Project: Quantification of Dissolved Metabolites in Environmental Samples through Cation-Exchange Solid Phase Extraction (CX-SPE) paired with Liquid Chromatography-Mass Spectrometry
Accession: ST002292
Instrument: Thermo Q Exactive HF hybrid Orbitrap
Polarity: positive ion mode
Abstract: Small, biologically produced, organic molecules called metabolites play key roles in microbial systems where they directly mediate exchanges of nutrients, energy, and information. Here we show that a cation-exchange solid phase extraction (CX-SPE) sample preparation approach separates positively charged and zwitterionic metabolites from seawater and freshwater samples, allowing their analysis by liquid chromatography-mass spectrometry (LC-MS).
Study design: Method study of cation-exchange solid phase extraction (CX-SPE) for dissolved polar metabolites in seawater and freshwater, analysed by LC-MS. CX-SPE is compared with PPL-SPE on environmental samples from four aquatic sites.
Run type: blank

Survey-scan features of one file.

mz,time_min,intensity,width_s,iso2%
121.029,11.57,1.9e4,325,-
167.093,11.57,1.8e4,18,-
120.081,11.57,1.7e4,32,-
102.067,11.59,6.4e4,5,-
453.015,11.59,6.1e4,19,-
431.033,11.59,5.7e4,18,-
114.103,11.59,4.8e4,6,-
338.958,11.59,2.8e4,15,-
170.093,11.59,2.4e4,11,-
130.061,11.59,2.0e4,35,-
141.047,11.60,5.7e4,26,-
474.997,11.60,4.6e4,17,-
355.060,11.60,3.4e4,16,-
360.940,11.60,2.1e4,14,-
121.076,11.60,1.6e4,9,-
352.260,11.62,2.0e4,151,-
302.991,11.65,2.3e4,16,-
133.064,11.67,2.0e4,11,-
225.087,11.68,3.7e4,16,-
232.980,11.68,2.1e4,15,-
120.056,11.68,1.7e4,30,-
291.069,11.70,2.0e4,69,-
149.060,11.70,1.9e4,74,-
210.998,11.72,3.9e4,17,-
245.079,11.72,3.6e4,222,-
135.056,11.72,1.6e4,60,-
236.082,11.72,1.6e4,14,-
179.065,11.73,3.1e4,131,-
230.150,11.73,2.4e4,255,-
90.056,11.78,1.1e5,13,-
103.051,11.81,5.8e4,10,-
131.163,11.81,1.8e4,64,-
117.066,11.83,7.2e4,13,-
132.077,11.83,6.2e4,10,-
213.094,11.85,3.8e4,24,-
365.106,11.88,6.6e4,48,-
126.970,11.88,1.8e4,69,-
399.891,11.88,1.7e4,58,-
360.150,11.90,3.7e4,53,-
87.045,11.90,2.0e4,14,-
76.040,11.91,6.6e4,15,-
410.001,11.91,2.9e4,12,-
336.862,11.93,2.1e4,65,-
168.033,11.93,2.1e4,12,-
114.103,11.93,2.0e4,13,-
219.048,11.93,1.6e4,156,-
153.077,11.93,1.6e4,64,-
218.937,11.95,9.2e4,115,-
148.061,11.95,5.4e4,43,-
356.881,11.95,4.1e4,61,-
276.895,11.95,2.6e4,61,-
374.029,11.95,1.8e4,54,-
401.888,11.96,1.7e4,53,-
396.917,11.98,2.2e4,105,-
291.069,12.01,1.7e4,23,-
80.949,12.06,1.0e5,244,-
140.959,12.08,7.1e4,136,-
378.863,12.16,2.6e4,53,-
278.903,12.18,1.2e5,65,-
300.885,12.18,7.2e4,64,-
294.952,12.18,4.9e4,223,-
279.903,12.18,1.9e4,71,-
422.869,12.18,1.6e4,67,-
400.888,12.19,6.0e4,117,-
240.919,12.19,4.0e4,65,-
176.103,12.19,3.3e4,28,-
103.062,12.19,2.8e4,19,-
322.867,12.19,2.6e4,57,-
338.870,12.19,2.3e4,42,-
134.045,12.24,5.6e4,16,-
288.976,12.24,2.0e4,17,-
466.991,12.24,1.6e4,42,-
87.092,12.26,1.8e5,6,-
201.033,12.26,1.7e5,12,-
223.015,12.28,3.6e4,14,-
178.009,12.28,2.2e4,19,-
274.996,12.41,1.1e5,12,-
316.023,12.41,6.3e4,10,-
296.978,12.41,3.6e4,14,-
486.085,12.41,2.7e4,15,-
336.971,12.41,2.3e4,19,-
120.056,12.41,2.3e4,39,-
260.975,12.41,1.8e4,15,-
134.097,12.41,1.7e4,5,-
112.062,12.43,3.4e4,20,-
144.081,12.43,1.6e4,17,-
238.993,12.44,2.7e4,13,-
332.955,12.44,2.3e4,13,-
332.869,12.49,1.7e4,18,-
161.129,12.51,4.9e4,167,-
133.064,12.51,2.4e4,75,-
120.941,12.52,2.0e4,58,-
354.027,12.54,1.7e4,41,-
105.045,12.56,7.2e4,58,-
98.985,12.57,1.9e4,109,-
150.113,12.61,1.6e4,14,-
629.093,12.64,1.9e4,9,-
483.110,12.65,1.0e5,12,-
182.045,12.65,1.9e4,12,-
567.093,12.65,1.9e4,5,-
